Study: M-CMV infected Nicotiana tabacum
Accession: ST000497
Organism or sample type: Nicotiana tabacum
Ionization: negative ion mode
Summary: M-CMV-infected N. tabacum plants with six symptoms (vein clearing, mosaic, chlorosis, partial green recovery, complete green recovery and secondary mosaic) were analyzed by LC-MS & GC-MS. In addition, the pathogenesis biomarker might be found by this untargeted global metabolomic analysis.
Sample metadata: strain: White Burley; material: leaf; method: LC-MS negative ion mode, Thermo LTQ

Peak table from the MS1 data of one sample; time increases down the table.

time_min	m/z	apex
3.94	551.9	5.8e2
3.94	379.3	5.2e2
3.95	601.4	2.6e3
3.95	329.3	1.4e3
3.95	300.3	1.2e3
3.95	236.4	9.6e2
3.95	598.5	8.7e2
3.95	463.1	7.6e2
3.95	350.9	6.6e2
3.95	330.2	5.9e2
3.95	259.0	5.4e2
3.95	396.2	5.4e2
3.95	612.4	5.2e2
3.96	206.3	1.3e3
3.96	314.6	8.9e2
3.96	632.7	5.9e2
3.96	328.5	5.6e2
3.96	581.4	5.1e2
3.96	150.1	1.7e3
3.97	517.4	2.5e3
3.97	345.2	7.2e2
3.97	537.5	6.5e2
3.97	416.4	5.8e2
3.97	218.2	5.1e2
3.98	289.2	1.7e3
3.98	160.4	1.7e3
3.98	841.3	1.6e3
3.98	409.2	1.2e3
3.98	469.4	8.1e2
3.98	864.1	7.1e2
3.98	579.3	6.8e2
3.98	532.8	6.8e2
3.98	410.1	6.7e2
3.98	290.3	6.4e2
3.98	365.6	5.4e2
3.98	568.6	5.2e2
3.99	806.5	1.4e3
3.99	849.5	1.2e3
3.99	489.3	9.0e2
3.99	369.2	7.7e2
3.99	503.1	5.4e2
3.99	349.0	5.3e2
4.00	655.5	7.6e2
4.00	889.4	6.1e2
4.00	657.6	5.1e2
4.00	559.5	4.9e2
4.01	821.4	4.7e3
4.01	481.2	2.0e3
4.01	387.1	1.7e3
4.01	389.3	1.1e3
4.01	96.1	8.6e2
4.01	370.5	7.5e2
4.01	507.2	6.5e2
4.01	248.2	5.2e2
4.01	696.8	2.1e3
4.01	291.2	1.4e3
4.01	474.4	1.1e3
4.01	479.3	1.0e3
4.01	655.1	8.9e2
4.01	419.3	8.2e2
4.01	406.2	7.5e2
4.01	310.3	6.0e2
4.01	480.6	5.9e2
4.01	321.0	5.1e2
4.02	407.3	7.8e2
4.02	391.2	7.1e2
4.02	378.8	5.5e2
4.02	238.3	5.0e2
4.03	371.2	4.1e3
4.03	577.5	1.8e3
4.03	673.4	1.3e3
4.03	451.3	1.1e3
4.03	317.7	7.6e2
4.03	634.4	6.9e2
4.03	361.0	6.4e2
4.04	608.4	8.1e2
4.04	490.4	6.3e2
4.04	383.1	6.1e2
4.05	285.3	1.7e3
4.05	491.4	1.2e3
4.05	457.2	8.7e2
4.05	564.4	5.9e2
4.06	265.1	3.7e3
4.06	517.3	1.7e3
4.06	326.2	1.3e3
4.06	348.8	1.1e3
4.06	471.5	1.0e3
4.06	334.7	6.9e2
4.06	348.0	6.6e2
4.06	305.1	5.8e2
4.06	937.5	5.3e2
4.06	437.1	5.2e2
4.06	206.9	1.7e3
4.06	748.9	1.6e3
4.06	264.3	1.3e3
4.06	888.7	1.2e3
4.06	651.4	7.4e2
4.07	250.8	2.0e3
4.07	106.2	1.9e3
4.07	272.8	1.3e3
